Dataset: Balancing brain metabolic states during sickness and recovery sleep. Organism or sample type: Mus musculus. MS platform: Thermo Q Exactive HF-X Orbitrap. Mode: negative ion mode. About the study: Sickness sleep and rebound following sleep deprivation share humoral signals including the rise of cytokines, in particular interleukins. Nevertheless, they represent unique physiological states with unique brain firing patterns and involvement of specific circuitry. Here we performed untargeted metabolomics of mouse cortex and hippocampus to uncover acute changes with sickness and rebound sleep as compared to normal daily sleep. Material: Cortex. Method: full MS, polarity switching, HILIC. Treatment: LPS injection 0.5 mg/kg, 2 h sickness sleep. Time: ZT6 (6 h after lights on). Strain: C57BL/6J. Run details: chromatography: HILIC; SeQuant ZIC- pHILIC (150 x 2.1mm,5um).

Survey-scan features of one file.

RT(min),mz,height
19.77,115.076,5.5e6
19.86,94.980,8.6e6
19.96,128.035,1.3e7
19.98,115.076,5.3e6
20.01,115.076,5.5e6
20.03,91.022,5.9e6
20.15,91.022,5.9e6
20.15,115.076,5.4e6
20.43,94.980,6.7e6
20.49,128.035,1.2e7
20.63,128.035,1.1e7
20.70,94.980,6.9e6
20.72,91.022,6.4e6
20.72,115.076,5.9e6
20.76,93.034,4.9e6
20.80,255.232,4.9e6
20.82,115.076,5.4e6
20.89,91.022,6.4e6
20.91,128.035,1.0e7
20.91,94.980,6.9e6
20.95,93.034,4.9e6
20.97,94.980,7.2e6
21.01,128.035,9.4e6
21.08,91.022,6.8e6
21.14,128.035,8.7e6
21.20,128.035,8.8e6
21.20,94.980,6.8e6
21.27,94.980,7.3e6
21.37,94.980,7.3e6
21.37,91.022,6.5e6
21.39,91.022,6.3e6
21.39,115.076,5.7e6
21.45,106.041,9.5e6
21.45,128.035,8.3e6
21.48,93.034,4.9e6
21.52,128.035,8.0e6
21.56,115.076,5.4e6
21.58,91.022,6.4e6
21.60,91.022,6.6e6
21.62,128.035,7.9e6
21.64,94.980,7.4e6
21.65,91.022,6.8e6
21.65,115.076,5.6e6
21.73,106.041,5.1e6
21.79,91.022,6.8e6
21.85,128.035,7.3e6
21.90,128.035,7.6e6
21.96,91.022,6.8e6
22.05,115.076,5.7e6
22.05,157.123,5.3e6
22.07,128.035,7.4e6
22.07,94.980,6.9e6
22.07,93.034,5.0e6
22.19,91.022,6.7e6
22.23,94.980,6.8e6
22.26,91.022,6.4e6
22.32,128.035,6.5e6
22.36,115.076,5.6e6
22.55,94.980,6.8e6
22.66,94.980,6.8e6
22.74,157.123,5.3e6
22.87,91.022,6.4e6
22.99,91.022,6.6e6
22.99,115.076,5.8e6
22.99,93.034,5.0e6
23.16,128.035,5.9e6
23.16,101.060,4.9e6
23.18,115.076,5.8e6
23.20,94.980,7.1e6
23.27,115.076,5.2e6
23.39,94.980,7.0e6
23.44,128.035,5.6e6
23.54,91.022,6.3e6
23.56,94.980,6.8e6
23.60,91.022,6.0e6
23.64,91.022,6.2e6
23.69,94.980,7.5e6
23.69,128.035,5.7e6
23.71,166.054,5.9e6
23.83,94.980,7.5e6
23.90,128.035,5.2e6
23.94,115.076,5.2e6
23.98,115.076,5.7e6
24.03,94.980,7.1e6
24.13,91.022,5.9e6
24.19,128.035,5.2e6
24.21,166.054,6.9e6
24.38,94.980,7.4e6
24.40,89.024,9.7e6
24.42,115.076,5.5e6
24.45,89.024,1.0e7
24.45,93.034,5.1e6
24.53,91.022,5.9e6
24.53,128.035,5.0e6
24.55,115.076,5.9e6
24.57,89.024,1.1e7
24.61,94.980,7.9e6
24.64,101.060,5.0e6
24.66,166.054,7.1e6
24.66,115.076,5.5e6
